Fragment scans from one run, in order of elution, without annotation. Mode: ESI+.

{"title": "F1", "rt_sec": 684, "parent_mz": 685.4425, "MZ": [685.4418,667.4682,667.7984,447.2928,679.4586,505.3374,389.2548,438.2901,621.4216,232.1187], "RelativeIntensity": [100,13,10,9,8,8,8,8,7,7]}

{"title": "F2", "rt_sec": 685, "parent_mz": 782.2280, "MZ": [496.3354,467.3116,438.2873,117.0914,409.2680,525.3493,389.2574,737.5084,505.3363,438.7900], "RelativeIntensity": [100,99,97,87,83,80,77,75,72,66]}

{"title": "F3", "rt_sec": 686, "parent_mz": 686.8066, "MZ": [686.8092,438.2897,679.4667,447.2954,505.3372,389.2527,117.0919,621.4265,496.3345,467.3155], "RelativeIntensity": [100,7,7,7,7,7,7,5,5,5]}

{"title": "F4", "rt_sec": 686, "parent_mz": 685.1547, "MZ": [505.3347,447.2907,496.3329,389.2527,679.4615,117.0923,409.2671,175.1332,621.4210,438.2923], "RelativeIntensity": [100,85,82,77,75,74,66,62,56,54]}

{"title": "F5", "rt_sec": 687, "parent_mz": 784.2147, "MZ": [784.2159,496.3329,438.2886,467.3126,409.2686,525.3542,505.3315,380.2483,447.2943,409.7721], "RelativeIntensity": [100,17,17,17,16,13,11,11,10,10]}

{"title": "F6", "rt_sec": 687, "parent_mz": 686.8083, "MZ": [686.8069,447.2958,438.2902,563.3793,467.3116,496.3320,505.3393,679.4615,389.2517,115.0762], "RelativeIntensity": [100,8,8,7,7,7,6,6,6,6]}

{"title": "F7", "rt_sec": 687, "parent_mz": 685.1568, "MZ": [679.4652,447.2966,380.2487,621.4183,389.2536,467.3141,563.3787,409.2703,175.1344,438.2904], "RelativeIntensity": [100,93,86,83,78,75,75,72,72,64]}

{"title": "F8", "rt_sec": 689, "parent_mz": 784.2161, "MZ": [784.2171,467.3126,438.2903,496.3337,409.2693,554.3736,525.3522,438.7906,447.2956,737.5080], "RelativeIntensity": [100,16,16,15,15,12,10,10,10,9]}

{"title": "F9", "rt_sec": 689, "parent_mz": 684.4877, "MZ": [447.2961,679.4628,467.3110,409.2696,438.2921,505.3375,389.2522,621.4246,563.3807,380.2469], "RelativeIntensity": [100,91,91,88,86,86,85,81,72,65]}

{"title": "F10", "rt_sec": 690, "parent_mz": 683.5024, "MZ": [679.4644,505.3376,447.2962,621.4208,409.2697,389.2533,467.3119,563.3806,117.0915,496.3329], "RelativeIntensity": [100,88,86,85,71,70,67,66,66,63]}

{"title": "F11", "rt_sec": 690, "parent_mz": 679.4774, "MZ": [365.1377,677.1298,676.7929,677.4610,337.1065,447.2930,505.3360,563.3801,438.2908,621.4214], "RelativeIntensity": [100,69,56,54,49,42,36,34,30,29]}

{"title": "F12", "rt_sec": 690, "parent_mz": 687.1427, "MZ": [687.1426,447.2949,438.2915,409.2693,679.4639,467.3119,621.4211,389.2534,505.3384,563.3806], "RelativeIntensity": [100,7,7,6,6,6,5,5,5,5]}

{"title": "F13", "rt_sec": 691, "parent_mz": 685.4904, "MZ": [679.4648,447.2951,467.3118,409.2681,438.2905,621.4219,496.3318,389.2535,505.3381,117.0916], "RelativeIntensity": [100,98,95,87,83,80,77,76,74,71]}

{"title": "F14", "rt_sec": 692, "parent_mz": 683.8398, "MZ": [447.2952,679.4647,438.2896,505.3365,389.2526,467.3123,621.4208,409.2706,563.3804,496.3342], "RelativeIntensity": [100,94,93,88,84,78,78,76,71,70]}

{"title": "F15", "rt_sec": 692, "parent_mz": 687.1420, "MZ": [687.1421,447.2950,679.4630,438.2908,621.4219,505.3368,409.2691,389.2536,563.3770,467.3114], "RelativeIntensity": [100,6,6,5,5,5,5,5,5,4]}

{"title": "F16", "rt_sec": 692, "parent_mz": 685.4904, "MZ": [679.4648,447.2949,438.2907,467.3114,409.2697,621.4222,389.2528,505.3360,563.3819,117.0914], "RelativeIntensity": [100,97,88,84,84,83,81,77,75,61]}

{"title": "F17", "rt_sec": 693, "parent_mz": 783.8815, "MZ": [783.8808,467.3113,496.3327,438.2912,409.2677,525.3561,554.3763,447.2926,389.2545,679.4676], "RelativeIntensity": [100,11,10,9,8,8,6,6,6,6]}

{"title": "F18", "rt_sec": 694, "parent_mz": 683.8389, "MZ": [447.2943,505.3370,438.2906,389.2522,679.4649,467.3121,117.0918,621.4214,409.2694,563.3776], "RelativeIntensity": [100,78,76,69,69,68,67,66,66,58]}

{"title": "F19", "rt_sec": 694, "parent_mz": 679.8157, "MZ": [447.2942,505.3381,389.2528,409.2699,365.1360,117.0922,175.1333,563.3801,467.3129,438.2905], "RelativeIntensity": [100,95,83,79,77,74,74,71,70,68]}

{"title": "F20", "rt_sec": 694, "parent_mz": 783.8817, "MZ": [783.8809,438.2901,467.3112,525.3551,409.2686,496.3347,525.8566,117.0920,737.5093,554.3749], "RelativeIntensity": [100,10,10,9,8,8,6,6,6,6]}

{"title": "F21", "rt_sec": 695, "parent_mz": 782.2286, "MZ": [409.2710,438.2935,505.3363,496.3354,467.3121,117.0923,554.3743,467.8174,737.5071,447.2939], "RelativeIntensity": [100,98,85,82,81,71,71,71,71,66]}

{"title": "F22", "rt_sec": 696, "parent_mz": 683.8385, "MZ": [438.2903,447.2952,679.4647,409.2691,467.3125,505.3364,621.4210,389.2527,563.3788,496.3344], "RelativeIntensity": [100,94,92,91,84,83,80,79,74,68]}

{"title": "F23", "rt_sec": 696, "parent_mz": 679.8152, "MZ": [447.2950,117.0925,438.2911,505.3388,389.2519,467.3115,365.1376,409.2704,563.3799,621.4217], "RelativeIntensity": [100,85,84,81,81,74,70,68,67,64]}

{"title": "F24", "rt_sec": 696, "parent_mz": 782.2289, "MZ": [467.3123,438.2911,496.3329,525.3536,409.2702,505.3384,447.2950,380.2485,175.1334,554.3768], "RelativeIntensity": [100,91,88,80,77,59,58,56,56,55]}

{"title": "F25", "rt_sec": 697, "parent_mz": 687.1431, "MZ": [687.1426,447.2950,679.4638,438.2905,467.3126,409.2689,621.4207,496.3320,505.3366,389.2522], "RelativeIntensity": [100,5,5,5,5,4,4,4,4,4]}

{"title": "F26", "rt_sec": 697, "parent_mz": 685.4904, "MZ": [679.4643,447.2953,505.3368,438.2907,467.3130,621.4219,389.2524,409.2694,563.3789,496.3336], "RelativeIntensity": [100,96,89,88,84,83,81,77,70,69]}

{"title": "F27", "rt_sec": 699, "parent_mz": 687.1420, "MZ": [687.1425,679.4640,447.2955,505.3372,438.2902,467.3113,409.2691,389.2520,621.4221,563.3798], "RelativeIntensity": [100,5,5,5,5,4,4,4,4,3]}

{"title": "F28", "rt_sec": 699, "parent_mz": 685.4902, "MZ": [447.2949,679.4651,438.2906,621.4223,467.3113,505.3374,409.2691,389.2531,563.3798,380.2479], "RelativeIntensity": [100,95,86,80,77,75,74,69,69,58]}

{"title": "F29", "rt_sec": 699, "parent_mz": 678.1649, "MZ": [447.2956,438.2906,409.2697,467.3121,505.3371,380.2487,365.1388,496.3322,117.0923,389.2546], "RelativeIntensity": [100,87,87,85,74,69,69,67,62,56]}

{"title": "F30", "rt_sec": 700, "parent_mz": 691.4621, "MZ": [687.8101,688.1452,688.4800,687.4756,688.8116,687.1438,679.4711,621.4238,174.0715,691.4714], "RelativeIntensity": [100,72,34,21,8,6,4,4,4,4]}

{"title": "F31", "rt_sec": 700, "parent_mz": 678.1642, "MZ": [365.1397,447.2971,467.3121,409.2692,438.2899,117.0921,389.2533,496.3337,175.1338,380.2476], "RelativeIntensity": [100,99,96,95,95,79,69,68,67,67]}

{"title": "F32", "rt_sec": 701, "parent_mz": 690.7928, "MZ": [687.4767,687.1425,687.8110,688.1445,688.4796,686.8074], "RelativeIntensity": [100,82,68,22,7,6]}

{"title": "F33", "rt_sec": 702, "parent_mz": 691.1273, "MZ": [687.4772,687.8120,688.1461,687.1447,688.4792,688.8123], "RelativeIntensity": [100,78,40,13,12,4]}

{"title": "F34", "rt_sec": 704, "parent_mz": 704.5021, "MZ": [365.1385,687.1388,686.8027,438.2936,175.1340,409.2690,679.4644,447.2938,389.2535,563.3823], "RelativeIntensity": [100,60,50,41,35,33,32,32,31,31]}

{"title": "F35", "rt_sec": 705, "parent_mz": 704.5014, "MZ": [365.1380,438.2888,679.4624,621.4210,686.8096,115.0756,505.3364,409.2685,447.2950,389.2526], "RelativeIntensity": [100,61,57,56,54,54,50,50,48,44]}

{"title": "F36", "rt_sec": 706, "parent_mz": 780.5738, "MZ": [438.2935,496.3321,447.2970,467.3120,525.3533,554.3765,409.2700,175.1337,380.2439,563.3793], "RelativeIntensity": [100,97,81,81,76,71,67,65,58,57]}

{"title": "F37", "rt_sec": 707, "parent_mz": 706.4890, "MZ": [706.4885,365.1393,447.2962,686.8095,438.2920,687.1429,496.3309,409.2679,467.3101,505.3372], "RelativeIntensity": [100,10,7,6,6,6,5,5,5,5]}

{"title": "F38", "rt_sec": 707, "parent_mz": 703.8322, "MZ": [438.2902,365.1357,467.3116,447.2952,679.4650,621.4211,496.3359,563.3760,409.2695,389.2509], "RelativeIntensity": [100,98,96,95,93,84,76,74,73,71]}

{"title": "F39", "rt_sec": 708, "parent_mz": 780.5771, "MZ": [467.3121,496.3337,438.2914,525.3571,409.2686,554.3743,117.0913,505.3365,380.2481,525.8555], "RelativeIntensity": [100,85,83,82,81,74,66,56,56,55]}

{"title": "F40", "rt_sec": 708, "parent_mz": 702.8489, "MZ": [438.2879,467.3118,447.2925,409.2694,496.3311,505.3368,365.1373,621.4210,679.4651,389.2521], "RelativeIntensity": [100,90,89,87,74,70,66,65,65,63]}

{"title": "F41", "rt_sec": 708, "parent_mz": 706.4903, "MZ": [706.4894,365.1369,467.3111,438.2909,409.2687,447.2945,679.4625,505.3343,117.0918,389.2530], "RelativeIntensity": [100,7,6,6,5,5,4,4,4,4]}

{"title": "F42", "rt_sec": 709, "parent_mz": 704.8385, "MZ": [438.2883,365.1373,467.3112,447.2954,409.2683,117.0921,679.4648,380.2496,621.4209,505.3403], "RelativeIntensity": [100,96,95,89,85,84,82,80,77,72]}

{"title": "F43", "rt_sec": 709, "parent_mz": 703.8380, "MZ": [467.3116,409.2702,679.4632,447.2944,438.2910,621.4214,389.2523,496.3329,117.0906,563.3804], "RelativeIntensity": [100,96,94,92,84,83,81,69,67,64]}

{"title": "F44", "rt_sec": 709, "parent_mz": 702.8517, "MZ": [438.2894,467.3129,496.3342,447.2928,679.4661,409.2688,621.4195,505.3369,380.2482,563.3773], "RelativeIntensity": [100,92,88,87,79,75,74,73,72,66]}

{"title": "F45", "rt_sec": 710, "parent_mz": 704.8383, "MZ": [438.2901,505.3357,679.4630,409.2696,621.4214,447.2960,467.3136,380.2473,389.2550,496.3317], "RelativeIntensity": [100,95,91,87,84,84,77,76,73,66]}

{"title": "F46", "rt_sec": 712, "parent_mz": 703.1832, "MZ": [438.2888,409.2679,447.2944,467.3106,505.3356,389.2540,679.4645,496.3297,117.0918,438.7921], "RelativeIntensity": [100,97,97,87,81,78,75,73,68,66]}

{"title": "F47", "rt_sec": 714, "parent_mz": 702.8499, "MZ": [447.2937,438.2892,409.2682,467.3120,679.4630,496.3329,505.3363,389.2523,621.4212,525.3522], "RelativeIntensity": [100,96,84,76,72,72,71,70,69,63]}

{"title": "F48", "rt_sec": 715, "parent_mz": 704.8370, "MZ": [447.2926,467.3124,679.4618,438.2893,496.3321,409.2679,505.3353,621.4194,563.3779,117.0916], "RelativeIntensity": [100,94,88,87,85,83,74,71,62,59]}

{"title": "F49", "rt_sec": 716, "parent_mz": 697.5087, "MZ": [467.3115,447.2934,438.2910,389.2536,409.2681,380.2460,496.3302,175.1344,505.3359,117.0912], "RelativeIntensity": [100,95,91,77,74,67,56,54,54,53]}

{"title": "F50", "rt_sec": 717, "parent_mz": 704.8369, "MZ": [438.2899,447.2928,679.4628,409.2684,467.3111,496.3303,505.3352,621.4210,525.3544,389.2516], "RelativeIntensity": [100,95,95,85,83,74,72,72,67,66]}

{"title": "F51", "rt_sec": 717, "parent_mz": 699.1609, "MZ": [467.3107,117.0913,409.2693,447.2951,438.2905,389.2529,679.4637,563.3778,380.2472,496.3320], "RelativeIntensity": [100,99,92,87,85,78,76,74,72,70]}

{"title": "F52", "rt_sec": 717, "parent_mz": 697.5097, "MZ": [438.2904,467.3104,447.2936,409.2680,496.3336,389.2513,117.0919,380.2475,525.3511,175.1329], "RelativeIntensity": [100,84,83,76,64,55,55,52,49,47]}

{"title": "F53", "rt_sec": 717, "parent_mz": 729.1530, "MZ": [706.4909,706.1529,706.8248,707.1554,725.4996,725.8429,707.4891,726.1608,707.8232,686.4403], "RelativeIntensity": [100,96,68,38,14,14,14,8,4,3]}

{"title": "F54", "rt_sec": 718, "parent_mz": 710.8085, "MZ": [707.1578,707.4921,707.8263,706.8240,708.1631,706.4882,365.1339,710.8055], "RelativeIntensity": [100,52,23,18,5,4,4,3]}

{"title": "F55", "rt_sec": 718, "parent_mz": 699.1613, "MZ": [447.2934,409.2691,117.0920,467.3126,438.2918,505.3353,389.2514,380.2469,496.3318,563.3799], "RelativeIntensity": [100,95,93,86,82,78,73,67,62,62]}

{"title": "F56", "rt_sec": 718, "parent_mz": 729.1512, "MZ": [706.4902,706.1552,706.8220,707.1578,725.4992,725.8333,726.1635,707.4905,726.4976,717.4705], "RelativeIntensity": [100,86,62,24,17,12,11,11,6,4]}

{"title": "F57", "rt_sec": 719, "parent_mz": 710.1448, "MZ": [706.8231,706.4886,707.1571,707.4923,707.8268,706.1527], "RelativeIntensity": [100,99,64,24,9,8]}

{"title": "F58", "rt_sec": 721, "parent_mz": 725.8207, "MZ": [706.4879,706.1545,706.8242,707.1541,707.4871,409.2715,290.1548,467.3141,351.2276,685.4360], "RelativeIntensity": [100,92,75,35,17,10,8,7,6,6]}

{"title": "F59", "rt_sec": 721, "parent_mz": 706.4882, "MZ": [706.4877,438.2894,447.2932,467.3104,679.4612,409.2683,496.3302,563.3779,389.2508,505.3351], "RelativeIntensity": [100,4,4,4,4,4,3,3,3,3]}

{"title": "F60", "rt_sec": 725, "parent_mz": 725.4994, "MZ": [725.5001,706.1523,706.4849,706.8222,707.1483,525.3521,380.2502,447.2891,679.4652,438.2896], "RelativeIntensity": [100,44,33,26,12,7,6,6,6,5]}

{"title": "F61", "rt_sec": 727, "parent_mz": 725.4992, "MZ": [725.4996,706.4861,706.1584,706.8205,467.3107,707.1538,679.4581,438.2881,467.8116,621.4247], "RelativeIntensity": [100,41,37,19,9,8,7,7,6,6]}

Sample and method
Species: Homo sapiens
Instrument: maXis
Preparation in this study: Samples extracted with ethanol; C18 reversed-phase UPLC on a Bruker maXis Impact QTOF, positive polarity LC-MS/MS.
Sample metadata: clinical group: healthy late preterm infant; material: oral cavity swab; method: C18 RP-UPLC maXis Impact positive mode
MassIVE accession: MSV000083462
